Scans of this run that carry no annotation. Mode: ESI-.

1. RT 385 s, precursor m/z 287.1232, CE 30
mz,intensity
227.2053,999

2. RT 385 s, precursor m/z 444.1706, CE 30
mz,intensity
127.0528,296
130.0531,299
181.0641,212
198.0887,295
227.0752,237
242.0762,490
296.0916,361
329.1415,999
409.1992,530
426.1443,433

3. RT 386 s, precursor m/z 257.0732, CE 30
mz,intensity
59.0164,151
61.9900,64
114.9736,116
116.9494,87
128.0344,999
131.0006,62
137.0690,32
154.9494,134
178.9781,325
238.9489,83

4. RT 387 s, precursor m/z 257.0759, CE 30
mz,intensity
59.0147,404
74.0276,88
128.0362,999
130.9477,233
131.0019,233
140.0083,80
154.9447,254
156.9852,191
172.9032,179
178.9848,772

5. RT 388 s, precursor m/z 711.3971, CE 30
mz,intensity
649.4800,37
681.3873,999

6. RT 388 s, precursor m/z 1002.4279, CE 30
mz,intensity
145.0593,14
1002.4367,999

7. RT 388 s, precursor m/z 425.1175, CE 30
mz,intensity
59.0151,287
61.9881,834
256.9674,999

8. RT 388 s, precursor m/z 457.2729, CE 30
mz,intensity
144.0756,59
145.0610,118
145.0999,341
184.1466,133
457.2699,999

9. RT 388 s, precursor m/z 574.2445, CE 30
mz,intensity
72.0059,454
356.1499,606
386.1579,631
512.1873,727
514.2362,971
530.2816,739
544.2126,999

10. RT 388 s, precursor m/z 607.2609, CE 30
mz,intensity
72.0095,999
265.1557,767

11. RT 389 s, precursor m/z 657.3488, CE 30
mz,intensity
657.2421,60
657.2701,134
657.3077,60
657.3518,999
657.3904,253
657.4940,60

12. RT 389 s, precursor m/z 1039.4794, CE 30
mz,intensity
995.4837,18
1039.4943,999

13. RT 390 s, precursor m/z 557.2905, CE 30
mz,intensity
469.2394,955
513.2576,999
513.2850,555
539.2198,228
539.3062,910

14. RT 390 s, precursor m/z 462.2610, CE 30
mz,intensity
59.0136,55
61.9883,999

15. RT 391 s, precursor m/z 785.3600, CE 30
mz,intensity
141.0220,6
767.3668,127
785.3599,999

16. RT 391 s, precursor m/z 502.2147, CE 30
mz,intensity
458.2011,999

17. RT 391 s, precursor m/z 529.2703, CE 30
mz,intensity
141.0162,41
180.1014,117
253.0914,28
355.2074,49
397.2060,78
397.2199,234
415.2331,35
487.2500,58
529.2762,999

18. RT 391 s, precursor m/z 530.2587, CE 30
mz,intensity
530.2495,370
530.2694,999
530.3038,222

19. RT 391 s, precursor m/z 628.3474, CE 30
mz,intensity
610.3202,999

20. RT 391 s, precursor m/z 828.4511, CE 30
mz,intensity
828.3420,303
828.4471,999
828.4966,272

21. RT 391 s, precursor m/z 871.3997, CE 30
mz,intensity
853.3791,220
871.4012,999

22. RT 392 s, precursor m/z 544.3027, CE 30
mz,intensity
187.0811,59
229.1278,78
229.1454,43
300.1451,40
471.2239,25
500.2793,218
514.2714,32
514.2950,402
526.3252,92
544.3099,999

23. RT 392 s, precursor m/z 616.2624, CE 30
mz,intensity
59.0174,43
516.0114,105
528.2538,64
531.3772,64
572.2422,188
572.2726,66
598.2674,45
616.2650,999

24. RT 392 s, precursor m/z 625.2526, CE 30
mz,intensity
581.2222,270
625.2558,999

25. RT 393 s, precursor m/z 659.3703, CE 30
mz,intensity
551.2995,27
585.3075,84
585.3550,84
597.9381,114
598.3276,28
615.3516,317
629.3482,87
641.2827,470
659.3615,999

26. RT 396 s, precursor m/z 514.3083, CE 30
mz,intensity
59.0136,24
61.9905,99
141.0136,187
514.3065,999

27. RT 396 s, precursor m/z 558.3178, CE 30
mz,intensity
202.1212,53
257.1531,119
342.2479,34
514.2896,999
515.5441,42
558.3181,440

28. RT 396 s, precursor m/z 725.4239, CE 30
mz,intensity
654.4020,133
698.3831,172
698.4344,189
725.4213,999

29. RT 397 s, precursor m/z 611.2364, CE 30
mz,intensity
61.9912,9
141.0135,21
145.0644,11
265.1444,7
567.2255,16
581.2175,70
581.2394,11
593.1955,11
611.2425,999

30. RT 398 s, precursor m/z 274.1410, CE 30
mz,intensity
102.0536,96
127.0508,143
145.0608,306
145.0971,842
158.1275,999

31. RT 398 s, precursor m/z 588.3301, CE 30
mz,intensity
356.1362,180
397.1644,152
500.2771,511
544.2191,133
544.2299,466
544.2810,200
544.3140,999
570.2165,227
570.2516,182
588.3244,762

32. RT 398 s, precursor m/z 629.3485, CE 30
mz,intensity
585.3462,999

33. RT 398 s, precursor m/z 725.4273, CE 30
mz,intensity
681.3683,121
681.3945,73
681.4214,73
725.4203,999

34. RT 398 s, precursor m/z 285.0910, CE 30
mz,intensity
59.0126,130
138.0466,198
140.0198,999
164.0183,649
168.0119,438
180.0185,453

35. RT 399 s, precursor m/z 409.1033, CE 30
mz,intensity
59.0127,422
238.0213,941
268.0240,999

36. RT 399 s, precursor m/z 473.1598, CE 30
mz,intensity
61.9876,171
131.0449,615
145.0956,165
328.2240,207
429.2350,427
443.2456,999
443.2612,650
443.2808,481
455.1707,195
455.2641,146

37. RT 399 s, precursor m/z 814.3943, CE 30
mz,intensity
696.3345,137
751.3495,47
770.3780,48
796.4197,73
814.3866,999

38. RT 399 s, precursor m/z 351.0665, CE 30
mz,intensity
168.0085,999

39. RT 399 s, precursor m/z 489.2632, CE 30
mz,intensity
132.0315,39
160.0718,217
190.0846,16
398.2340,46
441.2377,168
445.2400,72
459.2300,122
459.2594,661
471.2426,223
489.2572,999

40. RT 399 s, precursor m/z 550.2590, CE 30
mz,intensity
406.2084,91
532.2629,41
550.2571,999

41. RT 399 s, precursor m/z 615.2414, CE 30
mz,intensity
429.9509,289
571.2733,166
571.3104,999
585.3317,169
585.3521,169
597.2370,511

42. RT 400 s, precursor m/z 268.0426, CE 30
mz,intensity
61.9901,409
75.0064,750
208.0245,999

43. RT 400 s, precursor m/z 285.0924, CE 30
mz,intensity
140.0175,999

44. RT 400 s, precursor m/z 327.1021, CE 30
mz,intensity
59.0132,129
61.9895,165
136.0017,147
140.9997,249
168.0139,109
194.0256,117
208.0214,999
224.0463,189
238.0238,324
265.1512,205

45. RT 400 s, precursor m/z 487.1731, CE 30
mz,intensity
59.0143,122
89.0270,299
145.0608,572
443.2405,999

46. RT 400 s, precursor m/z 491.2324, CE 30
mz,intensity
186.0376,999
231.0967,512
447.1445,335

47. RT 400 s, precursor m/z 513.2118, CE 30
mz,intensity
128.0351,285
186.0377,514
395.0591,999
513.2185,285

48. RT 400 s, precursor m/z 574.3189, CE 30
mz,intensity
530.2906,999

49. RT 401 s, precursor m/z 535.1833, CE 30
mz,intensity
59.0132,62
256.1347,259
331.0487,295
370.8928,156
417.0484,578
457.9824,260
461.2092,999
491.2121,986
491.2286,134
498.8714,181

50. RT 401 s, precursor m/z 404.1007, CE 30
mz,intensity
61.9882,999
224.2139,46
225.7705,46
225.7916,28
225.9471,74
228.1552,47
229.0622,37

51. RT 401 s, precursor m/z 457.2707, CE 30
mz,intensity
59.0191,18
127.0503,158
145.0957,169
223.1083,52
223.1174,105
457.2698,999

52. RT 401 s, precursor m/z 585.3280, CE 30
mz,intensity
585.3040,100
585.3355,999

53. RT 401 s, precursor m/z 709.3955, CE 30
mz,intensity
691.2657,111
709.3937,999

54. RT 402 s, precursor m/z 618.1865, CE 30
mz,intensity
61.9897,999
141.0165,341
239.0589,178
530.3008,212
574.2577,110
574.2859,359
574.3149,414

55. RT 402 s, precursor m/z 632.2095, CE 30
mz,intensity
61.9891,999
119.0349,36
588.2913,269
632.2163,447

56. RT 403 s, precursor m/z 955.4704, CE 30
mz,intensity
61.9909,999
141.0157,502

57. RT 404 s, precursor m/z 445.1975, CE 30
mz,intensity
59.0149,82
61.9863,338
127.0503,121
141.0161,509
167.0452,139
346.8764,999
383.1640,210

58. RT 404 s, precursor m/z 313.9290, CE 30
mz,intensity
61.9893,999
129.0654,37
273.9023,90

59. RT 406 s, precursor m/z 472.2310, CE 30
mz,intensity
59.0144,96
61.9934,39
145.1000,40
242.1472,376
299.1690,58
346.8657,155
398.2057,731
410.1836,34
428.2122,999
428.8564,103

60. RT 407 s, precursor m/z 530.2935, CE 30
mz,intensity
59.0146,34
241.1125,21
253.0800,77
253.0932,22
358.2095,52
486.2593,999
486.2899,30
500.2643,62
500.2863,31
512.2751,31

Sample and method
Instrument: ABI Sciex 6600 TripleTOF
Method: HILIC, negative mode
Run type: pooled QC
Run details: chromatography: HILIC; ACQUITY UPLC BEH Amide (100 x 2.1mm,1.7um); sample source: holobiont; material: Holobiont
Data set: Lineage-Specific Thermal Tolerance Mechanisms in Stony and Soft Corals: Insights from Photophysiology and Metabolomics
